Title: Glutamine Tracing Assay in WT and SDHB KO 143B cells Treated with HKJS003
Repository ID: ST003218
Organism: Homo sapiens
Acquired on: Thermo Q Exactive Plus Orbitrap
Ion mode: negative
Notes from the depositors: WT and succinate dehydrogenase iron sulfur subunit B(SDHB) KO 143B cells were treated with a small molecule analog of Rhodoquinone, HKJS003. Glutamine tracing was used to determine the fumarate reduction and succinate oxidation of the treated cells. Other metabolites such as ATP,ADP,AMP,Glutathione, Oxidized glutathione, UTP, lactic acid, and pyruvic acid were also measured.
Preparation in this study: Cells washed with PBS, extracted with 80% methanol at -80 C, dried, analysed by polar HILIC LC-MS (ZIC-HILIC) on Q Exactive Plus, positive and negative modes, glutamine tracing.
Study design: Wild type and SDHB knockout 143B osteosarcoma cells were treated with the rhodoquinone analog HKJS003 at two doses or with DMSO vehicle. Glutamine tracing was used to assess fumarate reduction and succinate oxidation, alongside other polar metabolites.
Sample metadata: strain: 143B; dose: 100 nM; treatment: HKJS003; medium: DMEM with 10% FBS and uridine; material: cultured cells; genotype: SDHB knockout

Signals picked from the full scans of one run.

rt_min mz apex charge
7.72 287.142 6.3e5 -
7.72 290.088 5.3e5 1
7.74 94.924 2.0e6 -
7.76 89.023 1.3e7 -
7.76 319.007 1.6e6 1
7.76 283.030 1.5e6 1
7.76 280.104 1.4e6 1
7.76 112.984 6.2e5 -
7.79 98.966 3.2e6 -
7.79 128.034 3.1e6 -
7.79 74.023 1.1e6 -
7.79 131.035 7.1e5 -
7.79 121.032 6.5e5 -
7.79 275.054 9.3e5 -
7.81 215.032 1.6e8 1
7.81 96.968 8.0e6 -
7.81 308.099 2.7e6 1
7.81 162.838 1.2e6 -
7.81 132.056 1.1e6 -
7.81 160.841 1.1e6 -
7.81 117.018 7.9e5 -
7.81 197.807 7.0e5 -
7.81 237.124 5.9e5 -
7.81 309.096 5.5e5 1
7.86 129.055 6.6e5 1
7.88 135.970 6.4e5 -
7.88 176.009 5.2e5 -
7.89 347.075 8.8e5 1
7.89 664.119 5.9e5 1
7.91 106.040 8.7e6 -
7.91 107.035 4.4e6 -
7.91 132.056 2.4e6 -
7.91 116.071 1.8e6 -
7.91 113.023 1.4e6 -
7.91 131.035 1.2e6 1
7.91 306.100 1.0e6 1
7.91 122.035 9.9e5 -
7.91 130.040 9.1e5 -
7.91 118.040 8.9e5 -
7.91 71.012 7.6e5 -
7.91 136.050 7.5e5 -
7.93 171.006 3.8e6 -
7.93 74.023 1.9e6 -
7.93 259.091 7.0e5 1
7.95 118.050 3.3e7 1
7.95 195.050 3.6e6 1
7.95 375.154 6.7e5 1
7.96 298.114 9.6e6 1
7.98 283.264 3.5e6 1
7.98 130.086 2.8e6 -
7.98 242.052 8.2e5 -
7.98 87.007 5.4e5 -
8.00 88.039 6.4e6 -
8.00 366.109 2.9e6 -
8.00 83.024 1.4e6 -
8.00 101.023 1.1e6 -
8.00 71.012 1.0e6 -
8.00 131.035 7.8e5 -
8.00 136.051 7.3e5 -
8.02 128.034 2.4e6 -
8.02 116.071 1.9e6 -
8.02 130.061 1.6e6 1
8.02 130.050 1.2e6 1
8.02 78.958 1.1e6 -
8.03 310.126 7.1e5 1
8.03 334.126 5.9e5 1
8.05 171.006 1.9e7 1
8.05 154.061 1.5e7 1
8.05 367.105 1.1e7 1
8.05 197.021 3.6e6 1
8.05 292.073 1.8e6 1
8.05 387.165 1.2e6 1
8.05 428.109 6.5e5 1
8.05 318.096 1.0e7 -
8.05 256.096 4.6e6 1
8.05 242.080 4.5e6 1
8.05 328.117 8.2e5 1
8.07 302.101 3.0e6 1
8.10 179.055 2.4e6 1
8.10 89.036 2.4e6 -
8.10 113.023 2.3e6 1
8.10 71.012 1.3e6 1
8.10 161.045 1.2e6 -
8.10 319.099 1.1e6 1
8.10 226.048 9.8e5 1
8.10 87.007 6.5e5 -
8.10 85.028 6.3e5 -
8.10 143.034 5.9e5 -
8.12 119.034 8.1e5 -
8.12 121.028 5.2e5 -
8.14 194.083 5.7e5 -
8.17 332.136 7.2e6 1
8.17 314.126 2.9e6 1
8.17 409.176 2.8e6 1
8.17 381.110 1.5e6 1
8.17 79.956 1.3e6 -
8.17 231.098 8.8e5 1
8.17 346.056 6.5e5 1
8.19 94.979 3.7e6 -
8.19 132.056 2.3e6 -
